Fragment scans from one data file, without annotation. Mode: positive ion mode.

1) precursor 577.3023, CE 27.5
mz 271.1071 abund 10, mz 364.2024 abund 8, mz 382.2124 abund 9, mz 408.1914 abund 100, mz 410.1978 abund 5, mz 547.2906 abund 12, mz 577.3015 abund 83

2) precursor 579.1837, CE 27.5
mz 52.8945 abund 1, mz 123.0441 abund 1, mz 127.0391 abund 2, mz 135.0440 abund 1, mz 218.0087 abund 1, mz 447.0936 abund 2, mz 525.1343 abund 1, mz 579.1836 abund 100

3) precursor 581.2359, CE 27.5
mz 111.0420 abund 3, mz 137.0597 abund 1, mz 159.0419 abund 20, mz 184.1222 abund 1, mz 307.1110 abund 1, mz 367.1317 abund 4, mz 368.1345 abund 12, mz 384.1528 abund 1, mz 581.2352 abund 100

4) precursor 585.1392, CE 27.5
mz 135.0442 abund 100, mz 585.1394 abund 11

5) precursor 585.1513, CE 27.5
mz 199.0454 abund 15, mz 217.0555 abund 16, mz 235.0661 abund 70, mz 253.0766 abund 97, mz 301.0766 abund 33, mz 319.0882 abund 15, mz 329.0715 abund 46, mz 347.0821 abund 55, mz 365.0919 abund 9, mz 373.0591 abund 18
mz 391.0710 abund 100, mz 409.0752 abund 16, mz 411.1349 abund 7, mz 585.1489 abund 19

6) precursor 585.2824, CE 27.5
mz 132.0029 abund 1, mz 133.1015 abund 2, mz 145.1013 abund 1, mz 222.1387 abund 1, mz 498.7046 abund 1, mz 506.2135 abund 1, mz 513.7379 abund 1, mz 585.2822 abund 100

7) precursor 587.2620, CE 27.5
mz 105.0702 abund 1, mz 133.1015 abund 2, mz 135.0804 abund 1, mz 221.7496 abund 1, mz 390.8185 abund 1, mz 587.2617 abund 100

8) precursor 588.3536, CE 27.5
mz 91.0548 abund 69, mz 93.0702 abund 4, mz 107.0860 abund 4, mz 119.0493 abund 13, mz 119.0858 abund 5, mz 121.1018 abund 6, mz 134.0966 abund 14, mz 210.1125 abund 100, mz 588.3539 abund 30

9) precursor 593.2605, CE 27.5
mz 259.1441 abund 35, mz 382.2125 abund 100, mz 426.2022 abund 37, mz 456.2117 abund 16, mz 593.2601 abund 70

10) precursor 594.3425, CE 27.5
mz 58.0387 abund 9, mz 93.0700 abund 16, mz 105.0705 abund 12, mz 117.0142 abund 11, mz 119.0857 abund 15, mz 143.0863 abund 10, mz 157.1014 abund 12, mz 169.1013 abund 12, mz 207.1174 abund 15, mz 263.1768 abund 15
mz 281.1913 abund 17, mz 407.8987 abund 11, mz 436.2459 abund 12, mz 594.3443 abund 100

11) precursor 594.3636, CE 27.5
mz 118.0978 abund 10, mz 119.0859 abund 15, mz 133.1011 abund 19, mz 147.0801 abund 12, mz 267.1754 abund 10, mz 331.7170 abund 11, mz 525.5080 abund 10, mz 594.3638 abund 100

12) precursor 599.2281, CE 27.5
mz 317.0810 abund 6, mz 335.1279 abund 6, mz 359.1269 abund 19, mz 361.1075 abund 31, mz 363.1224 abund 53, mz 375.1228 abund 3, mz 376.1317 abund 9, mz 377.1388 abund 19, mz 401.1754 abund 6, mz 429.1714 abund 8
mz 432.1571 abund 8, mz 447.1810 abund 26, mz 513.1553 abund 3, mz 599.2278 abund 100

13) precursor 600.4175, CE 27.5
mz 93.0704 abund 33, mz 95.0856 abund 31, mz 105.0700 abund 31, mz 119.0858 abund 33, mz 145.1011 abund 32, mz 159.1176 abund 30, mz 164.2005 abund 28, mz 165.0905 abund 31, mz 171.1165 abund 32, mz 221.1542 abund 41
mz 221.8603 abund 28, mz 435.9812 abund 29, mz 520.3525 abund 48, mz 600.4174 abund 100

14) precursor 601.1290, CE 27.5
mz 186.9915 abund 5, mz 233.0327 abund 14, mz 251.0436 abund 100, mz 269.0542 abund 83, mz 287.0648 abund 7, mz 363.0583 abund 8, mz 407.0487 abund 38, mz 425.1057 abund 9

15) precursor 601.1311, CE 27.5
mz 50.0128 abund 1, mz 279.0258 abund 2, mz 311.0517 abund 2, mz 346.7053 abund 1, mz 431.0715 abund 1, mz 449.0819 abund 2, mz 466.5216 abund 1, mz 544.5296 abund 1, mz 601.1309 abund 100

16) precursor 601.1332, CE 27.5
mz 121.0284 abund 22, mz 167.0339 abund 46, mz 257.0445 abund 8, mz 344.0676 abund 5, mz 360.0622 abund 4, mz 403.0811 abund 78, mz 405.0955 abund 26, mz 420.0824 abund 13, mz 421.0909 abund 4, mz 433.0914 abund 4
mz 435.1066 abund 95, mz 601.1326 abund 100

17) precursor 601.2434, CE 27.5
mz 449.1956 abund 100, mz 601.2432 abund 51

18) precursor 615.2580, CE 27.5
mz 510.2017 abund 17, mz 524.2134 abund 5, mz 539.2413 abund 100, mz 615.2535 abund 13

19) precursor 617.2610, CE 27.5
mz 162.0550 abund 11, mz 259.1439 abund 40, mz 380.1966 abund 27, mz 382.2120 abund 84, mz 425.1939 abund 5, mz 426.2018 abund 73, mz 456.2125 abund 4, mz 587.2459 abund 7, mz 617.2602 abund 100

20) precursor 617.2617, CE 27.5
mz 162.0552 abund 9, mz 259.1440 abund 46, mz 380.1970 abund 27, mz 382.2126 abund 93, mz 406.1775 abund 5, mz 425.1955 abund 4, mz 426.2023 abund 74, mz 456.2143 abund 8, mz 587.2516 abund 7, mz 617.2603 abund 100

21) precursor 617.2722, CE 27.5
mz 58.9464 abund 1, mz 91.0547 abund 1, mz 133.1010 abund 1, mz 490.5658 abund 1, mz 512.7079 abund 1, mz 617.2723 abund 100

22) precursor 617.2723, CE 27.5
mz 90.0432 abund 1, mz 119.9834 abund 2, mz 148.0603 abund 2, mz 328.9509 abund 1, mz 617.2726 abund 100

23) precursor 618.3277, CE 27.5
mz 91.0548 abund 63, mz 119.0496 abund 13, mz 134.0966 abund 16, mz 210.1124 abund 100, mz 464.2437 abund 5, mz 482.2551 abund 6, mz 618.3286 abund 26

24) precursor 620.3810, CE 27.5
mz 58.0661 abund 100, mz 161.0959 abund 4

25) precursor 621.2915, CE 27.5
mz 124.0758 abund 3, mz 285.1229 abund 22, mz 286.1269 abund 4, mz 362.1857 abund 7, mz 380.1967 abund 8, mz 406.1757 abund 62, mz 408.1910 abund 24, mz 410.1996 abund 4, mz 426.2020 abund 6, mz 452.1812 abund 81
mz 454.1877 abund 6, mz 545.2762 abund 5, mz 591.2808 abund 17, mz 621.2906 abund 100

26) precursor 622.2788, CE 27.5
mz 184.0733 abund 8, mz 196.1030 abund 5, mz 389.9720 abund 4, mz 400.8361 abund 5, mz 409.9210 abund 5, mz 461.1931 abund 5, mz 475.2125 abund 30, mz 476.2206 abund 9, mz 477.2296 abund 8, mz 622.2778 abund 100

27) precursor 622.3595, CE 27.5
mz 58.0661 abund 100

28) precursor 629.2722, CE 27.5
mz 81.0706 abund 2, mz 93.0703 abund 2, mz 95.0858 abund 2, mz 105.0701 abund 3, mz 107.0861 abund 2, mz 119.0857 abund 2, mz 121.1010 abund 2, mz 131.0496 abund 3, mz 133.1014 abund 2, mz 143.0856 abund 2
mz 145.1013 abund 3, mz 439.2074 abund 3, mz 455.1215 abund 2, mz 629.2716 abund 100

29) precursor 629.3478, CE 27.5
mz 179.0703 abund 4, mz 211.1121 abund 15, mz 213.0917 abund 6, mz 224.0834 abund 6, mz 238.0994 abund 7, mz 239.1067 abund 47, mz 253.1601 abund 6, mz 255.1015 abund 44, mz 257.1175 abund 5, mz 281.1544 abund 10
mz 283.1351 abund 4, mz 299.1642 abund 100, mz 629.3478 abund 100

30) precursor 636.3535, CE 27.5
mz 82.9081 abund 4, mz 179.0859 abund 6, mz 263.1800 abund 7, mz 281.1911 abund 10, mz 398.2978 abund 6, mz 636.3524 abund 100

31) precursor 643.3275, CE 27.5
mz 211.1122 abund 6, mz 213.0905 abund 14, mz 239.1064 abund 18, mz 254.1295 abund 21, mz 255.1016 abund 87, mz 255.1379 abund 27, mz 283.1329 abund 9, mz 297.1483 abund 60, mz 298.1557 abund 11, mz 299.1642 abund 34
mz 625.3126 abund 5, mz 643.3257 abund 100

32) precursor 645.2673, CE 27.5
mz 51.9347 abund 3, mz 66.9749 abund 4, mz 117.0704 abund 4, mz 119.0853 abund 7, mz 131.0488 abund 5, mz 164.8044 abund 4, mz 169.1021 abund 4, mz 173.0953 abund 5, mz 645.2641 abund 100

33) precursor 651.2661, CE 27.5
mz 259.1439 abund 36, mz 380.1973 abund 10, mz 382.2120 abund 100, mz 425.1943 abund 5, mz 426.2019 abund 38, mz 456.2120 abund 14, mz 651.2657 abund 67

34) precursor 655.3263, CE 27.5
mz 209.0600 abund 4, mz 223.1117 abund 5, mz 241.1221 abund 30, mz 269.1172 abund 18, mz 285.1133 abund 4, mz 297.1483 abund 2, mz 309.1484 abund 4, mz 325.1425 abund 4, mz 327.1588 abund 53, mz 655.3260 abund 100

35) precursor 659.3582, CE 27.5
mz 133.1011 abund 6, mz 179.0702 abund 57, mz 229.1227 abund 5, mz 245.1170 abund 5, mz 251.1066 abund 3, mz 297.1478 abund 3, mz 311.1647 abund 4, mz 341.1749 abund 9, mz 355.1901 abund 11, mz 395.2238 abund 4
mz 659.3571 abund 100

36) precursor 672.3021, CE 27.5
mz 95.0495 abund 5, mz 105.0339 abund 100, mz 181.1009 abund 5, mz 183.1171 abund 13, mz 192.0927 abund 6, mz 207.1164 abund 7, mz 209.0956 abund 5, mz 211.1124 abund 11, mz 225.1277 abund 13, mz 235.1119 abund 16
mz 253.1228 abund 29, mz 313.1442 abund 8, mz 355.1507 abund 7, mz 533.2354 abund 6

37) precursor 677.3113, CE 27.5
mz 237.0915 abund 5, mz 254.0932 abund 5, mz 265.0859 abund 4, mz 279.1358 abund 5, mz 281.0807 abund 4, mz 296.1042 abund 16, mz 296.1404 abund 4, mz 297.1128 abund 9, mz 309.1126 abund 4, mz 324.1354 abund 11
mz 339.1589 abund 100, mz 635.2978 abund 4, mz 677.3075 abund 4

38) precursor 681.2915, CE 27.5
mz 103.0547 abund 30, mz 131.0493 abund 100

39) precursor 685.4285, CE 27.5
mz 59.0614 abund 4, mz 90.9921 abund 2, mz 91.0549 abund 4, mz 100.0373 abund 2, mz 103.0869 abund 6, mz 119.0498 abund 3, mz 130.9469 abund 2, mz 147.0438 abund 4, mz 272.9332 abund 3, mz 309.2051 abund 4
mz 398.8453 abund 3, mz 399.2112 abund 5, mz 607.7414 abund 3, mz 685.4277 abund 100

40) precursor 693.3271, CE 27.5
mz 271.0599 abund 100, mz 693.3259 abund 9

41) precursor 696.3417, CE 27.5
mz 57.0709 abund 24, mz 58.0660 abund 12, mz 59.0613 abund 33, mz 60.0451 abund 12, mz 60.0816 abund 15, mz 83.0499 abund 19, mz 147.1170 abund 31, mz 239.0463 abund 12, mz 337.0232 abund 87, mz 393.0869 abund 31
mz 469.1161 abund 17, mz 525.1791 abund 31, mz 581.2435 abund 18, mz 637.3057 abund 100

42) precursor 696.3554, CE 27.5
mz 79.0549 abund 9, mz 95.0497 abund 4, mz 107.0496 abund 89, mz 149.0597 abund 20, mz 194.1177 abund 100, mz 195.1186 abund 5, mz 236.1277 abund 5, mz 243.1187 abund 5, mz 279.1749 abund 5, mz 323.1818 abund 19
mz 341.1921 abund 21, mz 383.2034 abund 10, mz 696.3555 abund 21

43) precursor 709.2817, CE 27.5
mz 144.0807 abund 6, mz 146.0601 abund 35, mz 159.0917 abund 5, mz 188.0706 abund 100, mz 205.0972 abund 34

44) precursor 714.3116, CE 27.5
mz 79.0548 abund 8, mz 107.0495 abund 100, mz 134.0965 abund 4, mz 149.0598 abund 21, mz 194.1176 abund 92, mz 714.3115 abund 79

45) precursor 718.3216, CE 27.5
mz 79.0548 abund 5, mz 95.0498 abund 4, mz 105.0340 abund 21, mz 107.0496 abund 71, mz 109.0652 abund 4, mz 133.0648 abund 4, mz 149.0597 abund 15, mz 194.1176 abund 100, mz 205.0861 abund 5, mz 343.1530 abund 6
mz 525.2139 abund 8

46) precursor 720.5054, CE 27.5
mz 119.0496 abund 10, mz 147.0441 abund 100, mz 417.2642 abund 13

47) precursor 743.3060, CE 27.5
mz 103.0547 abund 31, mz 105.0340 abund 10, mz 131.0493 abund 100, mz 293.1531 abund 4

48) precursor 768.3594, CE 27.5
mz 91.0549 abund 19, mz 119.0494 abund 65, mz 133.0649 abund 5, mz 134.0965 abund 81, mz 147.0441 abund 100, mz 189.0548 abund 6, mz 210.1128 abund 7, mz 249.1623 abund 5, mz 252.1229 abund 78, mz 277.1584 abund 6
mz 295.1696 abund 13, mz 313.1806 abund 5, mz 606.3057 abund 5, mz 768.3596 abund 25

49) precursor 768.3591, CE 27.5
mz 91.0549 abund 10, mz 119.0494 abund 60, mz 134.0965 abund 35, mz 147.0441 abund 100, mz 189.0547 abund 6, mz 252.1230 abund 88, mz 294.1335 abund 5, mz 768.3583 abund 4

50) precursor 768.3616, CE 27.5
mz 72.0451 abund 7, mz 91.0547 abund 5, mz 119.0493 abund 15, mz 134.0965 abund 100, mz 147.0440 abund 20, mz 252.1231 abund 11, mz 295.1689 abund 9, mz 313.1795 abund 5, mz 400.2464 abund 5, mz 768.3592 abund 10

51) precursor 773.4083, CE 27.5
mz 79.0544 abund 4, mz 89.0078 abund 5, mz 93.0706 abund 5, mz 147.1174 abund 5, mz 331.2765 abund 5, mz 356.7734 abund 5, mz 363.9038 abund 5, mz 773.4067 abund 100

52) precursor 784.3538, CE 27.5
mz 72.0451 abund 66, mz 119.0492 abund 13, mz 134.0965 abund 100, mz 147.0440 abund 27, mz 192.1018 abund 31, mz 195.1165 abund 7, mz 199.1118 abund 5, mz 223.1481 abund 16, mz 234.1119 abund 9, mz 241.1583 abund 14
mz 252.1230 abund 22, mz 265.1589 abund 6, mz 283.1693 abund 11, mz 724.3333 abund 7

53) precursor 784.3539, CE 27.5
mz 103.0547 abund 18, mz 131.0493 abund 100, mz 267.1735 abund 5, mz 277.1581 abund 10, mz 295.1689 abund 15, mz 313.1785 abund 10, mz 355.1901 abund 15, mz 503.2419 abund 13, mz 545.2524 abund 13, mz 605.2733 abund 5

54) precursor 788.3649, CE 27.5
mz 72.0451 abund 17, mz 105.0339 abund 28, mz 134.0965 abund 100, mz 314.1387 abund 4

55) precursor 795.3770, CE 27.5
mz 409.1833 abund 100

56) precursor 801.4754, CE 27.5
mz 64.9494 abund 2, mz 73.0292 abund 3, mz 79.0549 abund 2, mz 81.0708 abund 3, mz 85.0291 abund 4, mz 91.0395 abund 4, mz 93.0704 abund 3, mz 126.0225 abund 3, mz 181.8942 abund 3, mz 217.8867 abund 2
mz 316.3409 abund 3, mz 491.2571 abund 4, mz 801.4762 abund 100

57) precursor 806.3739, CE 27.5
mz 103.0546 abund 30, mz 105.0339 abund 15, mz 131.0493 abund 100, mz 132.0526 abund 4, mz 253.1218 abund 6, mz 293.1532 abund 5, mz 313.1443 abund 5, mz 743.3055 abund 6

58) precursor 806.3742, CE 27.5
mz 105.0338 abund 4, mz 107.0495 abund 62, mz 149.0597 abund 16, mz 194.1176 abund 100

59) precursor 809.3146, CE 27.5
mz 105.0339 abund 11, mz 131.0492 abund 24, mz 169.1010 abund 10, mz 191.0855 abund 7, mz 204.0935 abund 43, mz 209.1325 abund 11, mz 219.1167 abund 100, mz 237.1273 abund 19, mz 509.1937 abund 30, mz 687.2758 abund 31
mz 809.3140 abund 31

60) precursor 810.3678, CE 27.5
mz 91.0548 abund 4, mz 119.0494 abund 9, mz 133.1014 abund 4, mz 134.0965 abund 100, mz 147.0441 abund 13, mz 252.1227 abund 11, mz 277.1588 abund 7, mz 295.1691 abund 8, mz 648.3154 abund 6

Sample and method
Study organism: Taxus wallichiana var. chinensis
Instrument: Q Exactive
Data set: Reference metabolome of Taxus wallichiana var. chinensis, several tissues, redundant spectra removed
